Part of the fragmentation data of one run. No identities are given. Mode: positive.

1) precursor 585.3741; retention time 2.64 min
(84.082, 3%)|(102.091, 37%)|(103.095, 3%)|(123.116, 3%)|(128.108, 6%)|(184.168, 3%)|(202.109, 38%)|(203.114, 4%)|(228.124, 5%)|(284.190, 8%)|(302.194, 15%)|(385.265, 5%)|(402.209, 6%)|(467.344, 5%)|(472.816, 3%)|(558.014, 7%)|(585.374, 100%)

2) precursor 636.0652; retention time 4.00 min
(86.098, 21%)|(110.071, 37%)|(120.082, 58%)|(129.102, 23%)|(136.077, 100%)|(147.114, 23%)|(173.093, 16%)|(181.099, 17%)|(195.089, 24%)|(224.115, 15%)|(248.162, 40%)|(252.109, 24%)|(309.132, 17%)|(337.201, 21%)|(365.193, 19%)|(379.189, 17%)|(380.169, 20%)|(422.214, 17%)|(446.260, 31%)|(493.251, 20%)|(509.213, 20%)|(622.300, 42%)

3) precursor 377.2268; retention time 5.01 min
(250.941, 6%)|(269.922, 6%)|(290.897, 9%)|(292.886, 5%)|(308.908, 13%)|(310.901, 7%)|(326.915, 7%)|(375.208, 7%)|(377.224, 100%)

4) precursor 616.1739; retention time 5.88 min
(289.948, 4%)|(373.964, 4%)|(455.993, 4%)|(475.993, 4%)|(498.158, 3%)|(540.012, 14%)|(557.166, 37%)|(558.014, 5%)|(558.170, 12%)|(614.178, 9%)|(616.176, 100%)

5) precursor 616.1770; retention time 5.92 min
(331.948, 4%)|(475.998, 5%)|(477.986, 3%)|(540.008, 13%)|(555.175, 4%)|(557.164, 28%)|(558.017, 10%)|(558.168, 18%)|(614.174, 6%)|(616.178, 100%)

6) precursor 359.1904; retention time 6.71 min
(97.968, 4%)|(111.982, 4%)|(146.999, 4%)|(148.004, 4%)|(165.007, 3%)|(167.040, 3%)|(183.033, 4%)|(201.044, 12%)|(214.050, 3%)|(236.074, 6%)|(247.067, 8%)|(254.085, 10%)|(265.077, 11%)|(266.084, 4%)|(341.180, 78%)|(342.184, 15%)|(343.192, 4%)|(359.189, 100%)

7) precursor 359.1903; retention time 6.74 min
(97.968, 5%)|(105.007, 4%)|(110.976, 10%)|(128.987, 7%)|(165.008, 5%)|(175.028, 3%)|(183.036, 5%)|(185.047, 5%)|(201.043, 10%)|(207.037, 4%)|(219.053, 3%)|(223.064, 5%)|(236.074, 5%)|(247.063, 10%)|(248.074, 5%)|(254.084, 10%)|(265.072, 8%)|(266.080, 4%)|(341.179, 73%)|(342.184, 16%)|(343.189, 9%)|(359.190, 100%)

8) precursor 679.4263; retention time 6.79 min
(184.076, 6%)|(341.180, 39%)|(342.185, 8%)|(359.190, 100%)|(360.194, 25%)|(361.201, 6%)|(377.202, 51%)|(378.204, 14%)

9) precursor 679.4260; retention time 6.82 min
(184.075, 37%)|(341.180, 31%)|(342.183, 11%)|(359.190, 100%)|(360.193, 20%)|(361.205, 8%)|(377.199, 54%)|(378.207, 15%)|(379.221, 5%)|(676.409, 5%)

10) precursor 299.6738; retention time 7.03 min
(86.097, 14%)|(104.108, 45%)|(112.992, 19%)|(125.001, 16%)|(131.003, 20%)|(136.932, 27%)|(139.032, 10%)|(149.013, 18%)|(154.943, 34%)|(162.950, 9%)|(172.954, 28%)|(180.958, 9%)|(184.073, 100%)|(190.962, 30%)|(198.969, 25%)|(210.966, 8%)|(216.979, 28%)|(228.977, 16%)|(230.933, 6%)|(240.101, 13%)|(258.043, 6%)|(273.006, 10%)

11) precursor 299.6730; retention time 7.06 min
(86.098, 15%)|(104.107, 51%)|(112.994, 22%)|(125.000, 25%)|(131.002, 14%)|(136.933, 49%)|(149.016, 16%)|(154.942, 57%)|(172.953, 81%)|(180.957, 20%)|(184.074, 100%)|(190.962, 47%)|(192.958, 15%)|(198.969, 27%)|(210.967, 29%)|(212.919, 21%)|(216.979, 27%)|(228.981, 49%)|(230.934, 14%)|(246.989, 22%)|(248.943, 15%)|(266.956, 19%)

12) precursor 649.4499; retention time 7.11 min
(124.996, 1%)|(184.074, 20%)|(649.450, 100%)

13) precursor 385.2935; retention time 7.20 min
(331.214, 5%)|(369.211, 10%)|(385.292, 100%)

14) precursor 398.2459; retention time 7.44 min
(86.096, 9%)|(163.019, 7%)|(184.075, 13%)|(292.911, 6%)|(295.197, 5%)|(311.298, 8%)|(313.207, 8%)|(331.223, 11%)|(337.207, 23%)|(338.207, 7%)|(339.224, 16%)|(398.248, 100%)

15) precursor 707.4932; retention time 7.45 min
(184.073, 15%)|(311.295, 7%)|(312.300, 3%)|(504.271, 6%)|(522.278, 1%)|(628.254, 5%)|(646.257, 1%)|(707.491, 100%)

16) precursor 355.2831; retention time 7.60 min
(267.163, 5%)|(285.176, 13%)|(303.186, 40%)|(304.191, 9%)|(317.181, 12%)|(321.197, 7%)|(335.187, 8%)|(355.282, 100%)

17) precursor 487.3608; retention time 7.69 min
(320.901, 4%)|(465.140, 5%)|(485.114, 12%)|(487.359, 100%)

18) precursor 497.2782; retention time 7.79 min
(184.076, 9%)|(264.282, 4%)|(322.345, 12%)|(323.349, 7%)|(362.260, 8%)|(371.264, 11%)|(402.852, 5%)|(441.218, 20%)|(442.221, 9%)|(494.564, 18%)|(495.571, 8%)|(497.280, 100%)

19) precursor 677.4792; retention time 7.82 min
(86.097, 2%)|(184.074, 36%)|(185.076, 2%)|(677.481, 100%)

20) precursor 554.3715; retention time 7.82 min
(184.074, 8%)|(343.189, 3%)|(506.358, 4%)|(554.374, 100%)

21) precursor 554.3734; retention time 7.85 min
(184.073, 5%)|(363.233, 3%)|(425.313, 3%)|(441.153, 3%)|(554.374, 100%)

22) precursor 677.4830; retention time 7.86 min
(184.074, 83%)|(185.075, 7%)|(677.481, 100%)

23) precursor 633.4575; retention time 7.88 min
(184.073, 5%)|(510.287, 3%)|(567.274, 4%)|(631.354, 3%)|(633.455, 100%)

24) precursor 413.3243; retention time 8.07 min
(163.015, 7%)|(240.028, 5%)|(264.268, 5%)|(337.206, 12%)|(339.219, 5%)|(345.211, 8%)|(371.271, 7%)|(413.324, 100%)

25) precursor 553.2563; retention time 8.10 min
(319.195, 5%)|(337.206, 21%)|(339.224, 11%)|(345.211, 9%)|(355.221, 7%)|(363.223, 9%)|(478.327, 11%)|(504.349, 12%)|(506.364, 29%)|(550.625, 8%)|(553.257, 100%)

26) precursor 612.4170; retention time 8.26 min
(609.403, 4%)|(612.417, 100%)

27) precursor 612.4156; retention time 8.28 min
(447.295, 2%)|(609.398, 2%)|(612.416, 100%)

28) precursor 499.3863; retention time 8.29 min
(90.972, 7%)|(158.963, 7%)|(184.074, 8%)|(216.979, 4%)|(226.953, 5%)|(258.041, 6%)|(264.265, 4%)|(362.260, 7%)|(371.265, 12%)|(371.774, 10%)|(380.279, 9%)|(380.776, 5%)|(441.216, 21%)|(496.577, 6%)|(497.279, 100%)

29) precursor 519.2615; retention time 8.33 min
(184.074, 1%)|(198.972, 1%)|(251.136, 1%)|(258.040, 1%)|(264.263, 1%)|(265.275, 1%)|(362.262, 4%)|(362.762, 1%)|(371.266, 5%)|(371.769, 2%)|(373.271, 1%)|(380.269, 3%)|(380.774, 1%)|(516.320, 1%)|(516.399, 1%)|(517.327, 1%)|(519.262, 100%)

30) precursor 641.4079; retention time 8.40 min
(283.266, 2%)|(301.210, 2%)|(371.269, 3%)|(380.271, 3%)|(385.282, 2%)|(638.387, 2%)|(639.319, 3%)|(639.393, 21%)|(641.409, 100%)

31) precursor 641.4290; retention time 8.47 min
(339.221, 3%)|(371.266, 6%)|(482.794, 3%)|(556.355, 2%)|(639.392, 14%)|(641.430, 100%)

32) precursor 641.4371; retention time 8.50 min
(283.269, 3%)|(639.397, 5%)|(641.436, 100%)

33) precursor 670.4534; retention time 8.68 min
(280.194, 3%)|(283.264, 10%)|(284.269, 3%)|(311.295, 14%)|(312.301, 4%)|(668.619, 5%)|(670.458, 100%)

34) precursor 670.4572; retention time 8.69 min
(283.264, 11%)|(311.294, 5%)|(668.611, 6%)|(670.455, 100%)

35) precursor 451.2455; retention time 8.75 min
(198.966, 15%)|(451.245, 100%)

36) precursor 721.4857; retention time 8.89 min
(184.073, 100%)|(185.077, 4%)|(266.286, 5%)|(279.269, 11%)|(361.273, 41%)|(362.275, 8%)|(364.261, 13%)|(542.489, 11%)|(583.508, 5%)|(666.482, 15%)|(721.492, 44%)

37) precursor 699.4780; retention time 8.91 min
(184.074, 89%)|(226.952, 5%)|(311.294, 77%)|(312.298, 14%)|(339.289, 13%)|(696.645, 15%)|(697.650, 15%)|(699.475, 100%)

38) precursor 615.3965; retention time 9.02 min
(255.231, 100%)|(256.235, 11%)|(283.263, 81%)|(284.260, 13%)|(329.240, 9%)|(612.557, 35%)|(613.556, 15%)|(615.404, 61%)

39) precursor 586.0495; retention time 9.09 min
(158.969, 7%)|(450.826, 6%)|(451.238, 10%)|(461.287, 6%)|(586.050, 100%)

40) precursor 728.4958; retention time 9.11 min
(146.981, 17%)|(184.073, 68%)|(337.273, 4%)|(339.285, 6%)|(361.274, 3%)|(362.273, 5%)|(523.475, 5%)|(542.488, 6%)|(544.504, 14%)|(545.450, 5%)|(546.461, 3%)|(585.521, 4%)|(666.478, 7%)|(667.470, 3%)|(668.490, 16%)|(669.446, 4%)|(669.493, 4%)|(670.444, 3%)|(725.533, 5%)|(726.549, 4%)|(728.498, 100%)

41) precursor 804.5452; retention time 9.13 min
(86.096, 7%)|(146.981, 42%)|(164.991, 4%)|(184.073, 100%)|(185.076, 4%)|(313.273, 5%)|(599.498, 12%)|(600.502, 6%)|(621.480, 60%)|(622.484, 24%)|(623.491, 7%)|(745.471, 51%)|(746.474, 22%)|(747.482, 6%)|(804.545, 67%)

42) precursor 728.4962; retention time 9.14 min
(146.981, 18%)|(164.993, 2%)|(184.072, 41%)|(266.287, 2%)|(337.272, 2%)|(339.286, 7%)|(361.274, 2%)|(362.273, 2%)|(447.290, 3%)|(523.468, 5%)|(542.487, 4%)|(543.495, 2%)|(544.503, 6%)|(545.446, 6%)|(545.504, 2%)|(585.518, 3%)|(666.478, 4%)|(668.490, 7%)|(669.442, 7%)|(670.445, 3%)|(725.548, 3%)|(728.494, 100%)

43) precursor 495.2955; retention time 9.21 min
(90.975, 3%)|(158.964, 3%)|(226.951, 2%)|(270.312, 1%)|(451.242, 1%)|(495.296, 100%)

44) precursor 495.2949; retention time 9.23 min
(90.975, 9%)|(158.962, 12%)|(226.948, 7%)|(495.295, 100%)

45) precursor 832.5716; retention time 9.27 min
(86.096, 8%)|(146.981, 50%)|(184.072, 100%)|(185.077, 7%)|(207.996, 11%)|(341.301, 4%)|(625.513, 6%)|(627.530, 9%)|(628.530, 4%)|(647.494, 29%)|(648.496, 13%)|(649.509, 41%)|(650.514, 15%)|(651.524, 10%)|(771.488, 29%)|(772.491, 15%)|(773.503, 26%)|(774.503, 13%)|(775.505, 5%)|(830.559, 36%)|(832.572, 38%)

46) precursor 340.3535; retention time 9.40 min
(88.076, 21%)|(340.354, 100%)

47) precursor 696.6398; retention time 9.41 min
(184.071, 7%)|(311.292, 100%)|(312.296, 25%)|(693.103, 5%)|(693.439, 5%)|(696.641, 32%)

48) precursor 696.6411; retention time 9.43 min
(184.071, 11%)|(311.292, 100%)|(312.294, 21%)|(693.112, 5%)|(696.642, 29%)

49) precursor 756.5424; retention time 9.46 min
(146.981, 23%)|(184.072, 100%)|(551.497, 5%)|(571.464, 6%)|(573.475, 5%)|(695.453, 5%)|(697.470, 8%)|(754.526, 8%)|(756.541, 11%)

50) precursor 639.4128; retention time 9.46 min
(283.261, 17%)|(311.290, 6%)|(390.848, 7%)|(639.417, 100%)

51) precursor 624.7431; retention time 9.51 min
(477.981, 5%)|(539.999, 10%)|(622.021, 100%)|(623.023, 17%)

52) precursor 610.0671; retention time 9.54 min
(184.072, 4%)|(255.229, 81%)|(256.234, 10%)|(283.222, 4%)|(283.260, 100%)|(284.262, 15%)|(311.291, 5%)|(610.066, 85%)

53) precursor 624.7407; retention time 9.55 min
(539.998, 10%)|(622.020, 100%)|(623.023, 17%)

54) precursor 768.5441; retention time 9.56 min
(95.085, 6%)|(146.980, 10%)|(184.072, 62%)|(185.074, 5%)|(203.178, 7%)|(226.948, 13%)|(330.277, 8%)|(341.300, 34%)|(361.269, 7%)|(362.922, 6%)|(627.525, 100%)|(628.531, 45%)|(629.526, 10%)|(766.159, 16%)|(766.497, 20%)|(766.832, 16%)

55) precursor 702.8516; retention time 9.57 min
(158.964, 9%)|(184.071, 100%)|(226.948, 17%)|(362.923, 5%)

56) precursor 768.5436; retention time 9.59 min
(95.085, 9%)|(109.099, 5%)|(119.084, 5%)|(133.099, 4%)|(146.979, 9%)|(184.071, 39%)|(203.176, 5%)|(226.949, 14%)|(267.266, 5%)|(269.221, 5%)|(330.274, 6%)|(341.301, 34%)|(342.305, 10%)|(361.269, 9%)|(362.923, 4%)|(627.526, 100%)|(628.529, 52%)|(629.530, 12%)|(766.159, 13%)|(766.491, 16%)|(766.556, 5%)|(766.828, 19%)

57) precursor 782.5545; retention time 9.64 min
(146.980, 30%)|(184.071, 100%)|(185.074, 7%)|(575.498, 4%)|(577.511, 5%)|(597.477, 9%)|(599.491, 7%)|(721.465, 9%)|(722.468, 4%)|(723.482, 8%)|(724.482, 5%)|(780.539, 13%)|(782.556, 22%)

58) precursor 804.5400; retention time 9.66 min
(86.095, 7%)|(146.979, 23%)|(184.071, 100%)|(599.497, 7%)|(600.490, 5%)|(621.477, 32%)|(622.480, 12%)|(745.468, 23%)|(746.467, 12%)|(747.477, 4%)|(804.538, 31%)

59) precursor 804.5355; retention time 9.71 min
(86.095, 9%)|(146.980, 33%)|(184.070, 100%)|(226.948, 5%)|(599.494, 9%)|(621.474, 30%)|(622.479, 10%)|(623.492, 5%)|(625.504, 5%)|(745.466, 20%)|(746.467, 9%)|(747.474, 5%)|(749.496, 6%)|(804.537, 32%)

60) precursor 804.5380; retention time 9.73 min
(86.095, 5%)|(146.981, 29%)|(184.071, 100%)|(226.949, 9%)|(599.494, 8%)|(621.477, 38%)|(622.476, 11%)|(623.483, 6%)|(625.509, 4%)|(745.464, 24%)|(746.469, 11%)|(747.478, 10%)|(749.490, 5%)|(782.544, 5%)|(800.851, 7%)|(801.181, 6%)|(804.537, 33%)

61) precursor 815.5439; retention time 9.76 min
(146.979, 6%)|(184.071, 61%)|(185.074, 5%)|(207.998, 4%)|(627.521, 4%)|(628.524, 3%)|(737.490, 3%)|(812.504, 18%)|(813.499, 8%)|(815.546, 100%)

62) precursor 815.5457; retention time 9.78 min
(86.097, 2%)|(146.981, 6%)|(167.979, 2%)|(184.071, 43%)|(185.074, 5%)|(186.076, 3%)|(207.996, 6%)|(226.944, 2%)|(341.301, 2%)|(627.523, 3%)|(812.503, 16%)|(812.589, 2%)|(813.518, 9%)|(815.547, 100%)

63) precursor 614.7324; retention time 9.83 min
(227.195, 4%)|(255.228, 100%)|(256.231, 18%)|(283.258, 87%)|(284.262, 26%)|(311.283, 5%)|(362.825, 4%)|(612.546, 28%)|(614.732, 34%)

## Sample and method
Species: Mus musculus
Instrument: impact
Preparation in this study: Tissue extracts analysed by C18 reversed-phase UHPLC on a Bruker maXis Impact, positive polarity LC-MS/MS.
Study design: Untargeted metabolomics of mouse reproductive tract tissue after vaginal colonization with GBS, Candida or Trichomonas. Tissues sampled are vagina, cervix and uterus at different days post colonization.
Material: uterus
Method: C18 RP-UHPLC positive maXis Impact
Treatment: GBS colonization
Repository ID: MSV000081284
